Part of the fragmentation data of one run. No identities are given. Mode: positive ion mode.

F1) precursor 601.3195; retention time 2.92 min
Intense, over 50% | 217.1179
Moderate, 15 to 50% | 120.0821; 127.0886; 218.1180; 228.1705; 229.1144; 346.1625; 549.2402
Faint, up to 15% | 150.0559; 173.0883; 187.1155; 196.9853; 209.9247; 256.1675; 259.0004; 267.1965; 413.1122; 462.8652

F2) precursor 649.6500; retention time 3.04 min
Intense, over 50% | 513.2385
Moderate, 15 to 50% | 86.0962; 189.0862; 376.6869; 405.2010; 405.7044; 406.7255; 414.2127; 428.1953; 428.7074; 429.2033; 461.7396; 584.2692
Faint, up to 15% | 341.6854; 403.2411; 405.2443; 618.8300; 646.7918

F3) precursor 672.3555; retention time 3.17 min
Intense, over 50% | 226.1195; 359.1577
Moderate, 15 to 50% | 197.1250; 216.1364; 262.1052; 312.2018; 342.1337; 360.1547; 473.7313
Faint, up to 15% | 72.0837; 188.1502; 246.2431; 255.0580; 268.1364; 360.1940; 365.2292; 446.9579; 510.7813

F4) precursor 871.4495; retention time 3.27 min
Intense, over 50% | 430.1922; 871.4473
Moderate, 15 to 50% | 138.0519; 141.1033; 262.1065; 297.1538; 414.8191; 431.1948; 442.2620; 531.2393; 588.2643; 589.2975; 602.2963; 610.3416; 669.1447; 853.4207; 854.4426
Faint, up to 15% | 86.0984

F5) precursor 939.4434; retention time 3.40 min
Intense, over 50% | 939.4393
Moderate, 15 to 50% | 135.0076; 189.1008; 225.1600; 244.1795; 366.1571; 465.1905; 466.2016; 490.1953; 546.1840; 576.2928; 580.2199; 650.3403; 702.3422; 727.2873; 859.2816; 922.4226; 932.8385

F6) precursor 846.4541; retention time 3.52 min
Intense, over 50% | 846.4559
Moderate, 15 to 50% | 203.1087; 262.9082; 327.1999; 440.2830; 442.2241; 511.3631; 521.2151; 539.3505; 616.2897; 634.3004; 635.3053; 654.3813
Faint, up to 15% | 228.1434; 314.2365; 330.1456; 399.1711; 504.7071

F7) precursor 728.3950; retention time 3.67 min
Intense, over 50% | 371.1946; 728.4005
Moderate, 15 to 50% | 229.2680; 245.1263; 274.1355; 330.2110; 353.1849; 455.2642
Faint, up to 15% | 136.0737; 155.0795; 169.0971; 181.0954; 263.1502; 274.1755; 326.1237; 401.2115; 484.2992; 511.2803

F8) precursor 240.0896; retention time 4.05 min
Intense, over 50% | 193.0762; 194.0833
Moderate, 15 to 50% | 179.0606; 195.0872
Faint, up to 15% | 50.0640; 103.0431; 116.0560; 132.0192; 141.0562; 164.0507; 167.0741; 180.0663; 181.0749; 182.2289; 184.8303; 198.0778; 222.0782; 226.0916

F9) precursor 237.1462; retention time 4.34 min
Intense, over 50% | 194.0835
Moderate, 15 to 50% | 179.0611; 180.0689; 192.0685; 193.0776
Faint, up to 15% | 52.0067; 117.0582; 125.1446; 126.0476; 136.9174; 153.0610; 166.0651; 166.0912; 167.0595; 168.0785; 195.0923; 199.1422; 207.0574

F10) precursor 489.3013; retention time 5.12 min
Intense, over 50% | 489.3020
Moderate, 15 to 50% | 66.9872; 178.1330; 374.2772; 395.2599; 413.2747; 470.2925
Faint, up to 15% | 93.0720; 150.0950; 241.1881; 299.8416; 309.3229; 398.1318; 414.2925; 417.3456; 426.3016; 453.2591; 472.3094

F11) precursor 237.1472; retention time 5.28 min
Intense, over 50% | 193.0765; 194.0842
Moderate, 15 to 50% | 179.0606; 195.0915; 207.0551
Faint, up to 15% | 90.0495; 107.0814; 120.0996; 137.0292; 139.0658; 149.0956; 154.0633; 154.9038; 166.0632; 168.0748; 180.0687; 188.9883; 192.0715

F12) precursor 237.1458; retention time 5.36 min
Intense, over 50% | 193.0754; 194.0838
Moderate, 15 to 50% | 192.0659; 207.0568
Faint, up to 15% | 127.0421; 130.0622; 134.0967; 161.0601; 167.0784; 168.0698; 179.0602; 180.0663; 191.9954; 193.9422; 194.1194; 195.0872; 221.0772; 226.0719

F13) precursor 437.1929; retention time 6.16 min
Intense, over 50% | 437.1912
Moderate, 15 to 50% | 303.1116
Faint, up to 15% | 86.0963; 132.1012; 165.0908; 176.9221; 235.2110; 236.1082; 243.0836; 245.1832; 251.1172; 254.2011; 279.2111; 281.1510; 334.1485; 352.8704; 361.2958; 408.3334

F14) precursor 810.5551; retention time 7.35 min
Intense, over 50% | 184.0730
Moderate, 15 to 50% | 133.0839; 266.1122; 291.2319; 299.7414; 341.3082
Faint, up to 15% | 89.0604; 91.0046; 131.0729; 149.0955; 185.0776; 202.0816; 461.2754; 482.1314; 482.3322; 526.2928; 551.5123; 683.1987

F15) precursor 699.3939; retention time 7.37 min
Intense, over 50% | 699.3943
Moderate, 15 to 50% | 184.0723; 315.1032; 407.2777; 409.2957; 419.1789; 503.2468; 504.2535; 553.3339
Faint, up to 15% | 223.0946; 245.0780; 262.8956; 349.0875; 391.2568; 408.2765; 554.3387; 574.1996; 577.3132

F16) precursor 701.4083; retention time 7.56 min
Intense, over 50% | 184.0729
Moderate, 15 to 50% | 315.1045; 409.2903; 701.4066
Faint, up to 15% | 105.0280; 127.0800; 131.0638; 142.9523; 164.9262; 177.1603; 247.1234; 321.2273; 379.2772; 388.3316; 410.3034; 528.1327; 547.2428; 569.3409

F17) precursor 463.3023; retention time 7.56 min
Intense, over 50% | 463.2995
Moderate, 15 to 50% | 141.0536; 145.1173; 149.0178; 166.1040; 186.0889; 207.1057; 229.0901; 257.2946; 332.2402
Faint, up to 15% | 112.0520; 141.0182; 163.1453; 205.2589; 251.1332; 300.1923; 313.3630; 360.2843

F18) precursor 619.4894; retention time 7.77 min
Intense, over 50% | 321.2403
Moderate, 15 to 50% | 322.2433
Faint, up to 15% | 88.0739; 166.0988; 206.1312; 206.1512; 259.2912; 267.2709; 305.2452; 308.2293; 319.2261; 323.2255; 331.1214; 352.2572; 363.2845; 366.2975; 377.2657; 453.3300

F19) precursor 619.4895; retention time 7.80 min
Intense, over 50% | 321.2415
Moderate, 15 to 50% | 322.2419
Faint, up to 15% | 146.1392; 154.1030; 264.2701; 277.2087; 285.1687; 291.2302; 315.2273; 319.2210; 320.2625; 333.2482; 334.2505; 335.2289; 341.2849; 345.2498; 349.2260; 474.3152

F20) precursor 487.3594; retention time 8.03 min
Intense, over 50% | 487.3603
Moderate, 15 to 50% | 134.0669; 391.3547
Faint, up to 15% | 95.0831; 131.0663; 133.0974; 137.1317; 165.1188; 169.0508; 180.1099; 197.1697; 203.1119; 212.1544; 214.0958; 229.1960; 245.1342; 339.2489; 364.3300

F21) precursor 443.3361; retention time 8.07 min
Intense, over 50% | 443.3373
Faint, up to 15% | 83.0491; 95.0829; 109.1027; 116.0581; 131.0363; 144.0800; 145.0671; 145.1031; 157.1011; 175.1422; 188.0685; 197.1332; 199.0525; 209.0472; 264.2381; 293.2076; 408.6798

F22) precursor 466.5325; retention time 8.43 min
Intense, over 50% | 466.5354
Moderate, 15 to 50% | 84.0813; 140.0670; 172.0882
Faint, up to 15% | 102.0908; 112.1132; 121.1038; 123.0784; 139.0236; 217.1166; 219.2072; 242.2845; 254.0844; 324.3277; 344.1615; 377.2556; 379.3087; 403.2926

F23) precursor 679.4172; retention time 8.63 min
Intense, over 50% | 679.4182
Moderate, 15 to 50% | 184.0722; 321.2436; 379.2832
Faint, up to 15% | 139.1596; 231.2105; 265.2699; 268.1240; 292.2961; 323.1795; 339.2778; 349.2704; 380.2813; 408.7643; 416.1887; 455.1737; 478.2766; 677.4111

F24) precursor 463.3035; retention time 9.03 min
Intense, over 50% | 85.1025; 103.0390; 128.1108; 149.1295; 177.1631; 192.0834; 199.0515; 199.0721; 231.0986; 269.1855; 277.2156; 289.2216; 329.2867; 351.1706; 391.8813; 417.3311; 461.3502; 463.3032

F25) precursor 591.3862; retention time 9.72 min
Intense, over 50% | 591.3817
Moderate, 15 to 50% | 133.0902; 151.1511; 184.0704; 479.2619
Faint, up to 15% | 97.0762; 101.0669; 162.0933; 165.1140; 213.1279; 251.2026; 349.2357; 381.0680; 427.3002; 489.4394; 498.2567; 544.3450; 589.4676

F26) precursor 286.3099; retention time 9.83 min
Intense, over 50% | 175.0623; 186.0548
Moderate, 15 to 50% | 146.0605; 147.0686; 176.0700; 188.0719
Faint, up to 15% | 82.0374; 95.0836; 107.1077; 118.0665; 130.0617; 163.1119; 174.0505; 189.0722; 202.0829; 204.1122; 212.1214; 284.2916

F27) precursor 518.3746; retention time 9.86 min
Intense, over 50% | 361.1915
Moderate, 15 to 50% | 305.1308; 362.1929; 417.2528
Faint, up to 15% | 85.1012; 124.0813; 130.1616; 131.0976; 149.0244; 150.9089; 153.0582; 267.2639; 327.1214; 401.0191; 418.2615; 473.3194; 480.5297; 516.5351

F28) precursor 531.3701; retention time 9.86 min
Intense, over 50% | 361.1921
Moderate, 15 to 50% | 305.1316; 362.1955; 417.2572; 418.2587; 473.3136
Faint, up to 15% | 81.0716; 82.0734; 97.0975; 124.0880; 125.0889; 248.9042; 249.0673; 291.2832; 313.9468; 392.2540; 474.3262; 515.3997

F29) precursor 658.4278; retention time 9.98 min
Intense, over 50% | 292.1531; 658.4253
Moderate, 15 to 50% | 60.0595; 108.0854; 167.0970; 246.1513; 272.0401; 274.1448; 321.3093; 486.2859; 487.2868; 546.2993; 600.4129
Faint, up to 15% | 89.1068; 124.0860; 149.0687; 181.1702; 361.3111

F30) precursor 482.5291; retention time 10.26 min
Intense, over 50% | 480.5487; 482.5292
Moderate, 15 to 50% | 254.2835; 464.5167
Faint, up to 15% | 101.0729; 137.1384; 226.2540; 227.2532; 230.2483; 255.2860; 257.3059; 258.2777; 259.2828; 282.3177; 283.3231; 287.3111; 324.3550; 465.5230

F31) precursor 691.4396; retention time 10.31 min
Intense, over 50% | 691.4409
Moderate, 15 to 50% | 184.0731; 251.0929; 631.4175
Faint, up to 15% | 122.0750; 215.1238; 236.1334; 269.1054; 311.2594; 325.1600; 516.3275; 549.4794; 550.4849; 551.4984; 552.5016; 632.4258; 688.4735; 689.4899

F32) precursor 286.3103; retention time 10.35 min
Intense, over 50% | 175.0623
Moderate, 15 to 50% | 146.0587; 147.0693; 186.0549; 188.0716; 189.0744
Faint, up to 15% | 85.0629; 93.0609; 103.9368; 108.0710; 130.0636; 171.0906; 174.0558; 176.0691; 187.0569; 200.0685; 200.1155; 202.0832

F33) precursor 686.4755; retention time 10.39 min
Intense, over 50% | 251.0935; 269.1017; 325.1695; 549.4958
Moderate, 15 to 50% | 101.0718; 187.0796; 215.0704; 219.1329; 270.0998; 308.1487; 332.0584; 365.2182; 381.2224; 410.1950; 416.3294; 517.3224; 549.4622; 628.4501

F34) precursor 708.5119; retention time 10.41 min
Intense, over 50% | 184.0745; 551.3280; 663.4463
Moderate, 15 to 50% | 86.0965; 185.0765; 260.1705; 343.2953; 495.2617; 497.2682; 552.3322; 607.3881; 608.3943; 664.4547; 665.4521; 705.4841
Faint, up to 15% | 81.0736; 383.3106; 564.5090

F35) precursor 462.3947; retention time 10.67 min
Intense, over 50% | 148.1191; 420.3528; 460.3978; 462.3881
Moderate, 15 to 50% | 85.1034; 93.0700; 107.8749; 110.1038; 121.1066; 137.1363; 149.0228; 165.1193; 214.2557; 270.3121; 279.2716; 414.2202; 417.3008; 427.3665

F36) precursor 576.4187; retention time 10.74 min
Intense, over 50% | 363.1720; 536.5786
Moderate, 15 to 50% | 169.1335; 224.1698; 230.1479; 251.0458; 307.1083; 324.3280; 347.8076; 364.1693; 381.1736; 419.2356; 420.2325; 475.3009; 476.3051; 530.3976; 537.5812; 573.4635

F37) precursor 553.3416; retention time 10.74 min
Intense, over 50% | 497.2819; 550.5972
Moderate, 15 to 50% | 282.3190; 441.2149; 464.5239; 498.2832; 551.6002
Faint, up to 15% | 127.1498; 175.1477; 254.2847; 267.2683; 283.2691; 283.3193; 442.2138; 475.2735; 497.4018; 534.5518; 551.4699

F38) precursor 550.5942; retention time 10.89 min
Intense, over 50% | 550.5962
Moderate, 15 to 50% | 101.0739; 124.0861; 181.1595; 254.2863; 270.3177; 282.3161; 298.3079; 464.5227
Faint, up to 15% | 132.1036; 161.1355; 177.1604; 189.1576; 225.1865; 283.3288; 492.1213; 508.5510; 547.4488

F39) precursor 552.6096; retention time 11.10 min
Intense, over 50% | 254.2849; 550.6252
Moderate, 15 to 50% | 282.3176; 550.5914
Faint, up to 15% | 114.1030; 133.0930; 143.0705; 183.1375; 211.1426; 227.2564; 253.1861; 268.3261; 284.3313; 285.2370; 506.5597; 510.5449; 532.5404; 532.7957

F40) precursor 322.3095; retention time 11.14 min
Intense, over 50% | 322.3083
Moderate, 15 to 50% | 110.0589
Faint, up to 15% | 93.0295; 97.0506; 98.0539; 107.0832; 117.0730; 138.1270; 150.1115; 156.1106; 168.0849; 179.1421; 185.1272; 194.1438; 197.0657; 222.1922; 229.1049; 236.1234

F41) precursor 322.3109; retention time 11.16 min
Intense, over 50% | 322.3094
Faint, up to 15% | 97.0507; 108.0896; 110.0594; 111.0610; 124.0705; 133.0673; 133.1062; 137.0643; 166.1194; 166.8786; 172.0645; 176.1036; 187.0936; 193.1620; 201.1586; 279.1982; 295.1405

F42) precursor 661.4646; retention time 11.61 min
Intense, over 50% | 661.4601
Moderate, 15 to 50% | 151.0752; 179.0635; 226.0773; 377.2857; 549.3380; 658.4866
Faint, up to 15% | 105.0727; 109.1004; 155.1039; 225.0729; 245.1957; 338.2087; 391.2865; 421.0725; 437.2364; 489.3307; 658.6183

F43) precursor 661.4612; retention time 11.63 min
Intense, over 50% | 661.4631
Moderate, 15 to 50% | 549.3419
Faint, up to 15% | 179.0688; 188.1035; 197.0797; 205.1077; 207.0568; 209.1186; 226.0788; 234.1512; 303.1509; 319.1923; 489.3596; 494.5711; 550.3416; 655.6875; 658.4883; 659.4776

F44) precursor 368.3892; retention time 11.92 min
Intense, over 50% | 368.3889
Moderate, 15 to 50% | 203.1852
Faint, up to 15% | 49.9206; 86.0983; 88.0782; 95.0809; 123.0806; 136.1161; 148.1213; 157.0985; 182.1267; 202.0901; 240.2748; 250.7869; 260.1436; 310.3197; 366.3164; 366.4153

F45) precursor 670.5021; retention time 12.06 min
Intense, over 50% | 670.5007
Faint, up to 15% | 89.0581; 110.1059; 111.1178; 118.0821; 132.1038; 181.0500; 182.0518; 199.0554; 207.1186; 289.1170; 320.3413; 343.2697; 410.2971; 558.3820; 560.3796; 631.6138; 668.4921

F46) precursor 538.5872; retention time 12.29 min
Intense, over 50% | 536.5773; 538.5911
Moderate, 15 to 50% | 282.3149; 480.5149; 492.5467
Faint, up to 15% | 88.0721; 124.0883; 132.0991; 194.0278; 241.1168; 254.2832; 256.2610; 263.0824; 282.2801; 284.2961; 520.5848; 520.7039; 536.7610

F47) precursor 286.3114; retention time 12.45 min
Intense, over 50% | 175.0623
Moderate, 15 to 50% | 146.0608; 147.0678; 186.0540; 188.0713
Faint, up to 15% | 67.9639; 110.0978; 115.0520; 137.8219; 148.0749; 176.0674; 176.2230; 185.1065; 189.1036; 200.0782; 202.0916; 229.1392; 242.1002

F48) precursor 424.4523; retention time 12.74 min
Intense, over 50% | 424.4550
Faint, up to 15% | 83.0856; 95.0833; 101.0708; 148.0875; 169.1029; 172.1722; 174.1734; 200.1998; 228.2296; 231.2535; 237.1736; 254.2891; 268.3001; 324.3405; 340.3673; 346.3159; 422.4326

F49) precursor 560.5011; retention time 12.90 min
Intense, over 50% | 560.4985
Faint, up to 15% | 97.1018; 101.0730; 111.1219; 150.0998; 176.1249; 179.1160; 182.1215; 217.1079; 228.1346; 245.1589; 260.1663; 275.3291; 329.2617; 461.4167; 461.4637; 557.5945; 558.4940

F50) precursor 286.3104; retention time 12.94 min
Intense, over 50% | 175.0621; 186.0544
Moderate, 15 to 50% | 130.0629; 147.0665; 174.0554; 176.0672; 187.0544; 188.0706
Faint, up to 15% | 77.0351; 106.0510; 148.0413; 163.1096; 172.1087; 186.8189; 189.0773; 215.0969; 232.1540; 259.2014

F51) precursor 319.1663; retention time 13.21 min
Intense, over 50% | 319.1674
Moderate, 15 to 50% | 105.9981; 135.0861; 149.0932; 163.1151; 212.1065; 213.1150; 214.1102; 217.0815; 237.1144; 278.1394
Faint, up to 15% | 107.0623; 107.0938; 131.0639; 223.7929; 235.1050; 237.9358; 238.1157

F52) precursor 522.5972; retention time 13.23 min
Intense, over 50% | 522.5973
Moderate, 15 to 50% | 270.3174
Faint, up to 15% | 124.0376; 124.0864; 125.0693; 130.0987; 173.1331; 176.1225; 177.1105; 184.0719; 215.1793; 271.3232; 272.2901; 331.1332; 354.1537; 408.1582; 441.8169; 507.4272

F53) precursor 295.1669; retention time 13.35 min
Intense, over 50% | 213.1124
Moderate, 15 to 50% | 190.9225; 214.1200; 237.1135
Faint, up to 15% | 106.0676; 107.0588; 115.9596; 148.0851; 149.0883; 172.0855; 183.0939; 190.1159; 197.0941; 215.0944; 242.9076; 262.8762; 270.8908; 272.8902

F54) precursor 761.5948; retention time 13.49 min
Intense, over 50% | 184.0733
Faint, up to 15% | 107.0897; 125.1581; 137.0804; 430.8379; 456.0310; 537.7706; 578.0695; 591.5452; 591.7324; 610.9576; 617.2039; 620.6162; 628.7893; 638.4968; 646.2709; 646.8117; 758.5718

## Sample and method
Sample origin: Pseudomonas aeruginosa
Mass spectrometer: maXis
Treatment: no bicarbonate (control)
Strain: PACF08
Data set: Bicarbonate and Pseudomonas 3D
